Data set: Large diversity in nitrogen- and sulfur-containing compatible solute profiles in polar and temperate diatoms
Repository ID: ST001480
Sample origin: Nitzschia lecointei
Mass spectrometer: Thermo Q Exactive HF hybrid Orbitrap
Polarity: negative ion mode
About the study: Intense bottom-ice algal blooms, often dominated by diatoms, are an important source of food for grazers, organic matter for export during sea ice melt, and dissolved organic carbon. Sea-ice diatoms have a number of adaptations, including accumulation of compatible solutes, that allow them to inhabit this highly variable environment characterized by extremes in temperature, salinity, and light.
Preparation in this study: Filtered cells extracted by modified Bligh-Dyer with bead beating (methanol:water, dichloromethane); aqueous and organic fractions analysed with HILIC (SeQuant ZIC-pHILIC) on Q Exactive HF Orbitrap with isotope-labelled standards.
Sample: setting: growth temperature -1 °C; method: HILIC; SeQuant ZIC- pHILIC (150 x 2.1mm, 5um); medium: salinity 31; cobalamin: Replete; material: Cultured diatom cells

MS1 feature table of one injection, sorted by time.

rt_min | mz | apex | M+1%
11.01 | 228.932 | 1.7e5 | -
11.03 | 122.967 | 1.6e5 | -
11.03 | 60.974 | 1.6e5 | -
11.03 | 112.985 | 1.4e5 | -
11.03 | 87.019 | 1.1e5 | -
11.04 | 136.051 | 4.1e5 | -
11.04 | 138.066 | 2.7e5 | -
11.04 | 111.019 | 1.4e5 | -
11.04 | 190.073 | 1.4e5 | -
11.04 | 173.046 | 1.4e5 | -
11.06 | 91.058 | 5.2e5 | -
11.06 | 61.011 | 1.6e5 | -
11.07 | 90.970 | 6.5e5 | -
11.09 | 162.959 | 2.7e5 | -
11.09 | 61.998 | 2.2e5 | -
11.09 | 227.477 | 2.1e5 | -
11.11 | 187.062 | 2.0e5 | -
11.12 | 272.173 | 1.5e5 | -
11.12 | 105.935 | 1.1e5 | -
11.12 | 317.055 | 1.0e5 | -
11.14 | 205.160 | 6.1e5 | 18
11.14 | 99.019 | 2.3e5 | -
11.14 | 108.019 | 1.7e5 | -
11.14 | 173.083 | 1.2e5 | -
11.14 | 125.899 | 1.1e5 | -
11.15 | 153.027 | 1.4e5 | -
11.17 | 60.869 | 5.8e5 | -
11.17 | 61.017 | 3.2e5 | -
11.17 | 61.027 | 3.1e5 | -
11.17 | 181.014 | 2.8e5 | -
11.17 | 215.074 | 2.8e5 | -
11.17 | 100.039 | 1.0e5 | -
11.18 | 101.060 | 1.5e5 | -
11.18 | 114.055 | 1.4e5 | -
11.18 | 112.039 | 1.2e5 | -
11.18 | 88.003 | 8.4e4 | -
11.20 | 162.067 | 2.2e5 | -
11.20 | 146.072 | 1.7e5 | -
11.20 | 177.078 | 1.7e5 | -
11.21 | 82.029 | 5.1e5 | -
11.21 | 157.051 | 4.1e5 | -
11.21 | 131.035 | 3.8e5 | -
11.21 | 133.051 | 3.5e5 | -
11.21 | 113.035 | 2.5e5 | -
11.21 | 84.008 | 2.1e5 | -
11.21 | 189.078 | 2.0e5 | -
11.21 | 97.040 | 1.5e5 | -
11.21 | 112.998 | 1.5e5 | -
11.21 | 87.044 | 1.1e5 | -
11.23 | 299.098 | 3.0e5 | -
11.23 | 305.012 | 1.9e5 | -
11.23 | 61.009 | 1.6e5 | -
11.24 | 60.974 | 1.6e5 | -
11.26 | 118.050 | 5.6e5 | -
11.26 | 207.036 | 3.1e5 | -
11.26 | 481.165 | 2.0e5 | -
11.26 | 115.003 | 1.4e5 | -
11.28 | 103.998 | 1.3e5 | -
11.29 | 61.004 | 3.7e5 | -
11.29 | 161.045 | 2.9e5 | -
11.29 | 339.905 | 2.8e5 | -
11.29 | 114.935 | 2.8e5 | -
11.29 | 101.071 | 1.8e5 | -
11.29 | 146.058 | 1.3e5 | -
11.29 | 397.005 | 1.3e5 | -
11.31 | 335.095 | 2.8e5 | -
11.31 | 227.478 | 2.2e5 | -
11.31 | 409.064 | 1.4e5 | -
11.31 | 88.987 | 1.3e5 | -
11.32 | 320.028 | 1.8e5 | -
11.34 | 96.976 | 5.4e5 | -
11.34 | 201.019 | 2.2e5 | -
11.34 | 176.056 | 1.5e5 | -
11.34 | 78.966 | 1.3e5 | -
11.34 | 96.056 | 8.3e4 | -
11.35 | 214.081 | 2.3e5 | -
11.35 | 117.018 | 1.6e5 | -
11.37 | 60.869 | 5.8e5 | -
11.38 | 61.006 | 1.9e5 | -
11.38 | 117.928 | 1.4e5 | -
11.40 | 487.179 | 1.4e5 | -
11.40 | 87.019 | 1.2e5 | -
11.41 | 188.056 | 4.9e5 | -
11.41 | 215.067 | 3.0e5 | -
11.41 | 112.998 | 1.2e5 | -
11.41 | 129.055 | 9.3e4 | -
11.43 | 82.040 | 4.7e5 | -
11.43 | 82.029 | 4.7e5 | -
11.43 | 136.051 | 4.5e5 | -
11.43 | 65.997 | 2.7e5 | -
11.43 | 138.067 | 2.4e5 | -
11.43 | 149.046 | 2.3e5 | -
11.43 | 111.055 | 2.3e5 | -
11.43 | 108.019 | 2.1e5 | -
11.43 | 93.008 | 1.5e5 | -
11.44 | 402.165 | 4.0e5 | -
11.44 | 85.028 | 3.1e5 | -
11.44 | 124.051 | 2.5e5 | -
11.44 | 209.030 | 8.9e4 | -
11.46 | 60.957 | 3.4e5 | -
11.46 | 199.170 | 8.7e4 | -
11.47 | 61.027 | 3.1e5 | -
11.47 | 341.110 | 9.4e4 | -
11.49 | 242.080 | 3.8e5 | -
11.49 | 219.004 | 9.6e4 | -
11.50 | 181.027 | 4.5e5 | -
11.50 | 173.010 | 2.3e5 | -
11.50 | 226.964 | 1.2e5 | -
11.52 | 92.024 | 6.6e5 | -
11.52 | 148.051 | 6.5e5 | -
11.52 | 68.013 | 6.4e5 | -
11.52 | 163.062 | 6.2e5 | -
11.52 | 136.051 | 6.1e5 | -
11.52 | 118.040 | 5.9e5 | -
11.52 | 130.040 | 5.8e5 | -
11.52 | 82.029 | 5.4e5 | -
11.52 | 110.035 | 4.3e5 | -
11.52 | 122.035 | 4.3e5 | -
11.52 | 107.024 | 4.2e5 | -
11.52 | 150.066 | 4.2e5 | -
11.52 | 162.067 | 3.9e5 | -
11.52 | 95.024 | 3.6e5 | -
11.52 | 125.035 | 2.5e5 | -
11.52 | 121.040 | 2.1e5 | -
11.52 | 146.072 | 1.8e5 | -
11.52 | 173.046 | 1.8e5 | -
11.52 | 177.078 | 1.4e5 | -
11.52 | 87.044 | 1.3e5 | -
11.52 | 115.075 | 1.3e5 | -
11.53 | 152.995 | 6.1e5 | -
11.53 | 192.988 | 4.1e5 | -
11.53 | 125.000 | 2.7e5 | -
11.53 | 167.011 | 2.4e5 | -
11.53 | 513.199 | 1.9e5 | -
11.53 | 302.101 | 1.5e5 | -
11.55 | 428.110 | 5.0e5 | -
11.55 | 96.969 | 3.0e5 | -
11.55 | 241.072 | 1.9e5 | -
11.56 | 172.009 | 5.5e5 | -
11.56 | 152.002 | 2.1e5 | -
11.56 | 352.045 | 2.1e5 | -
11.62 | 209.030 | 7.6e4 | -
11.65 | 61.027 | 3.2e5 | -
11.65 | 227.480 | 1.7e5 | -
11.65 | 425.131 | 1.6e5 | -
11.65 | 660.252 | 1.4e5 | -
11.68 | 118.040 | 4.9e5 | -
11.68 | 114.935 | 2.6e5 | -
11.68 | 344.006 | 1.7e5 | -
11.69 | 130.040 | 6.2e5 | -
11.69 | 131.035 | 5.8e5 | -
11.69 | 61.115 | 5.6e5 | -
11.69 | 60.869 | 5.5e5 | -
11.69 | 157.051 | 4.9e5 | -
11.69 | 148.050 | 4.1e5 | -
11.69 | 198.078 | 2.6e5 | -
11.69 | 93.008 | 1.9e5 | -
11.69 | 133.040 | 1.9e5 | -
11.69 | 96.984 | 1.1e5 | -
11.69 | 119.060 | 1.0e5 | -
11.71 | 87.008 | 3.7e5 | -
11.71 | 175.062 | 3.0e5 | -
11.71 | 174.040 | 2.5e5 | -
11.72 | 163.062 | 5.1e5 | -
11.72 | 68.013 | 4.7e5 | -
11.72 | 122.035 | 4.4e5 | -
11.72 | 111.055 | 2.7e5 | -
11.72 | 66.009 | 2.3e5 | -
11.72 | 187.062 | 2.2e5 | -
11.72 | 173.083 | 1.9e5 | -
11.72 | 486.091 | 1.7e5 | -
11.72 | 160.051 | 1.4e5 | -
11.72 | 135.055 | 1.1e5 | -
11.72 | 202.073 | 1.1e5 | -
11.74 | 416.145 | 1.6e5 | -
11.74 | 114.055 | 1.5e5 | -
11.75 | 88.987 | 1.7e5 | -
11.75 | 100.039 | 1.5e5 | -
11.75 | 181.014 | 1.1e5 | -
11.77 | 499.200 | 5.5e5 | -
11.77 | 352.146 | 5.3e5 | -
11.77 | 671.213 | 2.5e5 | -
11.77 | 202.003 | 2.3e5 | -
11.77 | 320.011 | 2.2e5 | -
11.77 | 183.970 | 1.4e5 | -
11.78 | 291.084 | 5.8e5 | -
11.78 | 488.163 | 5.1e5 | -
11.78 | 147.042 | 2.1e5 | -
11.78 | 293.100 | 1.6e5 | -
11.78 | 61.010 | 1.4e5 | -
11.80 | 476.084 | 3.0e5 | -
11.80 | 245.971 | 2.2e5 | -
11.80 | 210.059 | 2.0e5 | -
11.80 | 498.066 | 1.3e5 | -
11.80 | 545.177 | 1.1e5 | -
11.81 | 134.035 | 4.4e5 | -
11.81 | 131.035 | 3.7e5 | -
11.81 | 337.063 | 3.2e5 | -
11.81 | 331.047 | 2.4e5 | -
11.83 | 568.206 | 6.3e5 | -
